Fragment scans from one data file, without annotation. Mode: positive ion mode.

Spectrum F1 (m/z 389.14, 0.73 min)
Intense: 52.42,55.72,76.20,77.30,79.52,119.02,130.49,193.19,196.18,283.78,342.72

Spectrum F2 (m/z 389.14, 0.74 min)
Intense: 60.69,62.26,97.30,125.38,129.59,143.83,160.32,327.14,329.12,389.14

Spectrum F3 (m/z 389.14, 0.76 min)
Intense: 68.76,254.37

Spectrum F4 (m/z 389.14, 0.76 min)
Intense: 389.14
Moderate: 245.10,327.14,329.12
Faint: 55.00,57.03,83.40,93.18,104.19,109.75,110.77,140.81,174.29,194.88

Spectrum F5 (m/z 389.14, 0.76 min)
Intense: 58.61,76.47,83.69,89.29,105.69,112.56,131.68,183.26,220.14,220.72,297.00,317.32

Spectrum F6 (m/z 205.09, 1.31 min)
Intense: 121.06,149.10,159.08,177.09,187.07,205.09
Moderate: 64.35,69.03,84.96,105.07,131.08,137.06,142.95,146.07,161.10,163.04,191.79,203.46

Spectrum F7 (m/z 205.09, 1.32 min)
Intense: 121.06,142.95,159.08,177.09,187.07,205.09
Moderate: 66.29,69.03,84.96,108.51,131.09,137.06,147.12,149.10,154.86,176.97

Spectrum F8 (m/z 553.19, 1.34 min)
Intense: 215.09,407.13,553.19
Moderate: 50.13,55.04,101.69,102.32,113.80,129.23,147.88,180.53,198.12,331.10,508.26

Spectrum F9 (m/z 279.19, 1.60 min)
Intense: 55.21,94.54,101.34,110.15,220.13,226.23,264.71

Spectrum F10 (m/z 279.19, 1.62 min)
Intense: 279.19
Moderate: 217.68
Faint: 73.80,127.47,139.60,149.02,233.33

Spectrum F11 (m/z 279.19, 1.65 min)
Intense: 279.19
Moderate: 217.67
Faint: 52.96,56.42,84.81,94.85,149.02

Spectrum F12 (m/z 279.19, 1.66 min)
Intense: 53.99,58.27,63.72,64.00,103.78,107.23,149.02,205.50,220.12,270.82,279.19

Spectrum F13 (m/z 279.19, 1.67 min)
Intense: 60.98,61.97,85.44,100.54,144.76,149.02,150.50

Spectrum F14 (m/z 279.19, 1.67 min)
Intense: 279.19
Moderate: 53.92,74.77,80.01,112.68,149.02,217.66,217.68,269.85

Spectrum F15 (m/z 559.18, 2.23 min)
Intense: 397.13,559.18
Moderate: 159.04
Faint: 62.13,62.13,185.04,215.04,215.06,323.11,385.11,395.10,544.16

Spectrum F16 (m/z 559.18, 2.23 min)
Intense: 159.04,220.14,281.07
Moderate: 81.95,89.82,91.94,521.92

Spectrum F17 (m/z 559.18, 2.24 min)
Intense: 397.13,559.18
Moderate: 159.04
Faint: 62.13,62.13,185.04,215.05,215.07,323.11,385.11,544.16

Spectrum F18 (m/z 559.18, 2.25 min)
Intense: 159.04,397.13,559.18
Moderate: 123.01,185.04
Faint: 67.73,67.73,84.09,100.97,133.83,137.20,234.36,278.24,284.97,306.22,400.71,411.78,459.38,518.11

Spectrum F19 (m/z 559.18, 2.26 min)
Intense: 62.23,66.51,69.47,71.56,159.04,196.62,220.13,220.16,333.68,432.28,466.80,538.54

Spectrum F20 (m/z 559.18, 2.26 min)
Intense: 397.13,559.18
Moderate: 159.04
Faint: 62.13,185.04,220.13,321.09,322.10,323.11,385.11,395.09,397.08,544.16

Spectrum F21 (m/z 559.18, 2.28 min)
Intense: 397.13,559.18
Moderate: 159.04
Faint: 62.13,99.28,185.04,191.99,215.05,215.07,236.94,257.20,304.25,323.11,385.12,460.50,544.15,559.08,559.28

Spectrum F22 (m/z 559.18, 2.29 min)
Intense: 397.13,559.18
Moderate: 215.05,215.08
Faint: 54.80,59.00,159.04,185.04,220.56,221.30,304.26,319.07

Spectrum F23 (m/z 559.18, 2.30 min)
Intense: 57.78,61.64,66.64,78.73,114.48,116.66,159.04,220.14,274.84,366.71,397.13

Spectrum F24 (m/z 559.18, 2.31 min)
Intense: 55.07,56.02,58.56,59.45,63.45,65.47,70.59,108.45,180.94,220.15

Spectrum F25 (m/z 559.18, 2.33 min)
Intense: 58.76,74.90,76.59,144.63,167.08,189.96,199.48,220.15,263.41,494.42

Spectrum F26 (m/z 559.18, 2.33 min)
Intense: 215.07,397.13,559.18
Moderate: 69.20,89.01,104.94,153.30,154.40,215.05,248.87,304.25

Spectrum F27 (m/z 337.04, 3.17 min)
Intense: 53.04,84.66,190.15,220.14,263.75,284.34,293.32

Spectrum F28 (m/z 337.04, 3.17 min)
Intense: 216.80,337.04
Moderate: 50.85,63.98,78.41,78.77,86.22,86.99,101.53

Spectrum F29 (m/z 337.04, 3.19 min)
Intense: 69.16,79.72,91.45,98.69,115.59,116.42,166.22,220.13,224.41,300.89

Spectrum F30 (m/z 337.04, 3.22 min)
Intense: 51.39,53.15,91.24,112.70,127.66,204.06,220.13,221.68,261.91

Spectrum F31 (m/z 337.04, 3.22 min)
Intense: 216.80
Moderate: 65.14,69.36,73.43,93.03,103.10,134.27,326.63,337.04

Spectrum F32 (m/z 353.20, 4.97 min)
Intense: 155.04
Moderate: 138.02
Faint: 58.66,81.64,105.54,109.04,239.16,264.19,336.18,346.99

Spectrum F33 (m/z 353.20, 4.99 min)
Intense: 155.04
Moderate: 69.66,71.24,86.33,102.46,138.02,220.12,284.04
Faint: 58.23,59.14,66.59,85.37,100.52

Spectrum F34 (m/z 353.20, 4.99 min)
Intense: 50.64,54.68,61.80,63.32,68.54,139.14,139.24,268.98,297.56

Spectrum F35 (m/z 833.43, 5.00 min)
Intense: 789.44,833.43
Moderate: 64.33,92.15,93.61,110.22,115.40,119.05,128.25,145.51,149.99,155.85,214.59,220.14,275.07,335.09,381.75

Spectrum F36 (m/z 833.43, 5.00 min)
Intense: 833.43
Moderate: 789.44
Faint: 69.24,73.62,88.47,92.60,93.20,118.64,258.73,272.69,275.08,304.26,833.58

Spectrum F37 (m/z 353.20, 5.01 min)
Intense: 155.04
Moderate: 52.03,54.68,58.54,59.07,60.73,60.93,61.20,68.98,103.63,138.02,160.53

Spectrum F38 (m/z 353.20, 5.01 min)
Intense: 155.04,336.18,353.20
Moderate: 138.02,216.58,216.60,239.16,264.19
Faint: 61.31,67.39,208.31,225.56,248.27

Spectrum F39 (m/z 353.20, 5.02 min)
Intense: 72.29,265.76

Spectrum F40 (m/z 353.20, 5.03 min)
Intense: 155.04
Moderate: 51.12,103.11,110.04,131.28,187.64,240.37,241.97,265.10

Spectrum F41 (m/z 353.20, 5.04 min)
Intense: 50.24,51.20,68.40,108.31,140.27,220.13,303.26

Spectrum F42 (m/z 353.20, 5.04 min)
Intense: 155.04,216.59,336.18,353.20
Moderate: 70.40,135.27,138.02,154.92,164.63,203.61,239.16,264.19,329.78

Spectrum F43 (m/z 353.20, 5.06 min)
Intense: 51.54,66.87,91.65,220.12,258.28,341.21

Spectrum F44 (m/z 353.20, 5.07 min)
Intense: 155.04,216.58,336.18,353.21
Moderate: 73.58,81.02,150.96,239.16,264.19,348.98

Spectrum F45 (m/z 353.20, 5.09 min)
Intense: 51.59,53.08,53.98,59.02,67.79,74.85,88.65,92.70,220.12,221.07,225.87,289.91,312.01,344.43

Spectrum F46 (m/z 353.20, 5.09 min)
Intense: 155.04,216.59,336.18,353.21
Moderate: 51.62,122.61,123.61,155.50,158.82

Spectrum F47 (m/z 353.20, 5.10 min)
Intense: 155.04,220.13
Moderate: 56.21,59.74,62.72,63.47,71.31,91.40,271.90

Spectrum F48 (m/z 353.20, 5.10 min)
Intense: 155.04,216.60,336.18,353.17
Moderate: 56.89,61.54,62.60,138.02,179.99,216.57,353.21

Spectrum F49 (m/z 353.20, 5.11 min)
Intense: 77.47,78.32,80.87,90.95,98.20,203.88,351.20

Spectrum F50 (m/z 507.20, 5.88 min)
Intense: 215.30,270.09,507.20
Moderate: 55.70,77.98,93.60,108.82,151.60,162.88,187.77,207.97,211.89,215.33,301.93,330.86,411.93,449.24

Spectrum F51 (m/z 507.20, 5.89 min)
Intense: 50.02,53.49,58.41,83.82,93.78,220.14
